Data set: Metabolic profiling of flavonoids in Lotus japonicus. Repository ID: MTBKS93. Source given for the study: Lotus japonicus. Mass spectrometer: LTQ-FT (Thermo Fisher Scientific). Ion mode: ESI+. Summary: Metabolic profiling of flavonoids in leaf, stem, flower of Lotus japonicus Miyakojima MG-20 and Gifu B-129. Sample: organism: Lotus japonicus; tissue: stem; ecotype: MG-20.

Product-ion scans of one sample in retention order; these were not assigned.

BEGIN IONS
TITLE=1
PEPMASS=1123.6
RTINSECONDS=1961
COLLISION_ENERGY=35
863.4 3
898.6 2
994.6 9
995.6 5
1037.6 4
1061.8 2
1065.6 100
1066.6 64
1067.6 17
1095.6 4
1096.6 2
1105.6 27
1106.6 16
1107.7 5
END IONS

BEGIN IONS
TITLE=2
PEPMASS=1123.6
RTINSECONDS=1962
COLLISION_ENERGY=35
863.4 2
994.5 9
995.6 5
1037.7 4
1038.8 2
1065.7 100
1066.6 60
1067.6 18
1095.7 3
1096.6 2
1105.6 22
1106.7 15
1107.7 5
END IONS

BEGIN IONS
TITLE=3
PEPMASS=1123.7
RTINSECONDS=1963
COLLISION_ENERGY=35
863.4 3
864.4 2
994.6 8
995.7 4
1037.6 3
1038.6 3
1065.7 100
1066.6 60
1067.6 19
1095.6 3
1096.6 2
1105.6 22
1106.7 15
1107.8 5
END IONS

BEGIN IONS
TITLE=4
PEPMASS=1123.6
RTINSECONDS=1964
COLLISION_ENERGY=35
863.5 3
994.5 7
995.7 5
1037.7 4
1038.6 3
1065.6 100
1066.6 60
1067.7 17
1095.7 3
1096.7 2
1105.7 23
1106.7 14
1107.8 5
END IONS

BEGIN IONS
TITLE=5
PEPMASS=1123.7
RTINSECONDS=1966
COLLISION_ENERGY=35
863.5 3
898.5 2
994.5 7
995.6 4
1037.7 3
1038.6 2
1065.6 100
1066.7 62
1067.6 20
1095.6 4
1096.7 3
1105.7 26
1106.7 16
1107.8 4
END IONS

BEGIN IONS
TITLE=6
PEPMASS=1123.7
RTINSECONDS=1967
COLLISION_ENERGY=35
863.4 4
898.5 2
994.7 7
995.5 5
1037.7 3
1038.6 2
1065.6 100
1066.6 65
1067.7 20
1095.6 3
1096.7 2
1105.7 25
1106.7 16
1107.8 5
END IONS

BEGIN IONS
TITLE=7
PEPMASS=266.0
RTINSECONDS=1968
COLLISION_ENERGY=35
249.0 100
END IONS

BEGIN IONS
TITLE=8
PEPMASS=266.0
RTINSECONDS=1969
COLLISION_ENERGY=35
249.0 100
END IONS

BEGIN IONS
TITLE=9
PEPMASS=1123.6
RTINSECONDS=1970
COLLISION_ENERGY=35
898.6 2
948.5 2
994.6 8
995.6 4
1037.7 3
1038.6 3
1065.6 100
1066.7 63
1067.7 19
1095.8 3
1096.8 3
1105.7 25
1106.7 19
1107.6 6
END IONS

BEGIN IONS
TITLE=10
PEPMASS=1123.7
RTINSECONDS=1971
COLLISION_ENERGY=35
863.5 2
994.6 6
995.6 3
1037.6 4
1038.7 3
1065.5 100
1066.6 60
1067.6 18
1095.7 3
1096.7 2
1105.7 26
1106.7 18
1107.8 5
END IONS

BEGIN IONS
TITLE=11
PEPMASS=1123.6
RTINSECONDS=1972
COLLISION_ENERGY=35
898.6 2
994.6 7
995.6 5
1037.7 3
1038.7 2
1065.6 100
1066.6 60
1067.6 17
1095.7 4
1105.7 25
1106.6 15
1107.7 5
END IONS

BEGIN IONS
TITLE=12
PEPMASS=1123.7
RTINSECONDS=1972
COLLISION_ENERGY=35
994.6 8
995.6 4
1037.7 3
1038.6 2
1065.6 100
1066.6 55
1067.7 20
1095.7 2
1096.7 2
1105.6 22
1106.7 16
1107.8 6
END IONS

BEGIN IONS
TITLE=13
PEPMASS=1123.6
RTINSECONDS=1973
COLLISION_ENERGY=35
863.4 3
898.6 2
994.6 7
995.6 5
1037.6 5
1038.6 3
1065.6 100
1066.6 70
1067.7 24
1095.5 3
1096.6 3
1105.6 25
1106.7 17
1107.6 7
END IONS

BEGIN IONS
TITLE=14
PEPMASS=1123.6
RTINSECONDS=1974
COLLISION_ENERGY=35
994.6 6
995.6 5
1037.7 3
1038.7 2
1065.7 100
1066.6 60
1067.6 19
1095.6 3
1096.6 2
1105.7 24
1106.7 17
1107.7 6
END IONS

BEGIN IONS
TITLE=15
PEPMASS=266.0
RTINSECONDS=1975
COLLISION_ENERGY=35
249.0 100
END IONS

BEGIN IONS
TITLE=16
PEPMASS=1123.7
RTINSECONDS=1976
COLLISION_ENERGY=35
863.5 3
994.6 7
995.6 4
1037.6 4
1038.7 2
1065.6 100
1066.6 65
1067.6 21
1095.6 4
1096.5 2
1105.7 24
1106.6 15
1107.8 5
END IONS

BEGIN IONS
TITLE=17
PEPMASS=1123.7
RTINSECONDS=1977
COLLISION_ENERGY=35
863.5 2
898.6 2
994.6 7
995.6 4
1037.7 4
1065.6 100
1066.6 67
1067.6 17
1095.6 4
1105.6 25
1106.7 16
1107.8 6
END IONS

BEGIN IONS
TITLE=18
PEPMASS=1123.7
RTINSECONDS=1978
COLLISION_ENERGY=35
863.5 3
898.6 2
994.6 7
995.5 3
1037.7 3
1038.6 3
1061.7 2
1065.7 100
1066.6 60
1067.6 22
1095.7 3
1096.7 2
1105.7 23
1106.7 16
1107.7 4
END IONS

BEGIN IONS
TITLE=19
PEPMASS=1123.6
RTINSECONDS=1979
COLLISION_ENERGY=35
994.6 7
995.6 4
1037.6 4
1065.6 100
1066.6 57
1067.6 19
1095.6 3
1096.6 2
1105.7 22
1106.7 13
1107.7 5
END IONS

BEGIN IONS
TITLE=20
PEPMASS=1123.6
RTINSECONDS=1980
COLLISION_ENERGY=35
863.5 3
994.7 8
995.7 4
1037.6 4
1038.5 2
1065.6 100
1066.6 55
1067.6 18
1095.8 3
1096.7 2
1105.6 23
1106.7 15
1107.8 5
END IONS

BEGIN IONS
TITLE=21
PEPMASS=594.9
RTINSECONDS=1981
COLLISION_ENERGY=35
287.1 26
433.0 100
449.1 4
END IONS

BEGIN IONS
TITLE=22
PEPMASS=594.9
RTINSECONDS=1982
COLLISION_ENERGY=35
287.1 25
433.0 100
449.2 4
END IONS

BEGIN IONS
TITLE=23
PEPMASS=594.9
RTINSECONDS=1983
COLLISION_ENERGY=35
287.1 28
433.0 100
449.0 4
END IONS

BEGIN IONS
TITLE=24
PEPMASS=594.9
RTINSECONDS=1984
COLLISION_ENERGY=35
287.1 26
433.0 100
449.2 3
END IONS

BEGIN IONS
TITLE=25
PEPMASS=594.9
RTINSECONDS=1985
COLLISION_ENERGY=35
287.1 24
433.0 100
449.1 3
END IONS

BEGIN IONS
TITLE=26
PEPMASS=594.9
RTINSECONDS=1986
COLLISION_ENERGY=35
287.1 27
433.0 100
449.1 5
END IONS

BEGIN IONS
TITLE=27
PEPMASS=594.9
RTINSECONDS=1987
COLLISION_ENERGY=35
287.1 24
433.0 100
449.1 4
END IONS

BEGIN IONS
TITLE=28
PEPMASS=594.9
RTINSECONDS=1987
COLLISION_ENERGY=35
287.1 27
432.9 100
449.1 4
END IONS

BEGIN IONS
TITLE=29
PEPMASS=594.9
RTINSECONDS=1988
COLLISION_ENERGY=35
287.1 28
433.0 100
449.1 4
END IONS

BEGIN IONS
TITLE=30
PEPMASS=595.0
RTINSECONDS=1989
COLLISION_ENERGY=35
287.1 26
433.0 100
449.2 4
END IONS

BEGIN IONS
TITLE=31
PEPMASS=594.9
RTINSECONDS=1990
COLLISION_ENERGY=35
287.2 25
433.0 100
449.1 4
END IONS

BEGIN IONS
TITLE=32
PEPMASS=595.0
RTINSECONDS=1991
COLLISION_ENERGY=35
287.1 25
433.0 100
449.1 4
END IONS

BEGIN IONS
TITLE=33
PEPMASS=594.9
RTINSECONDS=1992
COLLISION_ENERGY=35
287.1 27
433.0 100
449.0 4
END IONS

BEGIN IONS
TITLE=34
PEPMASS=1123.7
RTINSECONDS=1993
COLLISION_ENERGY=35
863.5 2
994.6 8
995.6 3
1037.5 2
1065.6 100
1066.6 58
1067.7 19
1095.6 3
1096.7 2
1105.6 22
1106.7 13
1107.7 6
END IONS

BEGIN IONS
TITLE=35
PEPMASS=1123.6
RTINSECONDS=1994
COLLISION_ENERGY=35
863.5 3
994.6 8
995.7 4
1037.6 3
1038.7 3
1065.5 100
1066.6 62
1067.6 18
1095.6 3
1105.6 23
1106.6 16
1107.8 5
END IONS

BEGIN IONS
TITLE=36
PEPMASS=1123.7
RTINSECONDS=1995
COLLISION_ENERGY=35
863.3 3
994.6 7
995.6 5
1037.6 3
1038.5 3
1065.6 100
1066.7 59
1067.7 16
1095.6 4
1096.7 2
1105.6 23
1106.7 15
1107.8 5
END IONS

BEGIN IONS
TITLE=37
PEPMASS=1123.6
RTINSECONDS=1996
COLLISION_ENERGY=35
863.5 2
994.6 7
995.5 5
1037.6 4
1038.6 2
1065.6 100
1066.6 58
1067.7 19
1095.6 3
1105.6 23
1106.6 15
1107.7 5
END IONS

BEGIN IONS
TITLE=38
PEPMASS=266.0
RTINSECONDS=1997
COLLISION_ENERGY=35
249.1 100
END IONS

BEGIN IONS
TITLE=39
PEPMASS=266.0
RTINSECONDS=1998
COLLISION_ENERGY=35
249.1 100
END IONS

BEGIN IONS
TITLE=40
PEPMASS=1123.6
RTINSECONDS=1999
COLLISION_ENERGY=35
863.4 3
898.6 2
994.7 9
995.6 3
1037.7 5
1038.6 3
1065.6 100
1066.6 59
1067.6 19
1095.6 4
1105.6 22
1106.7 17
1107.8 4
END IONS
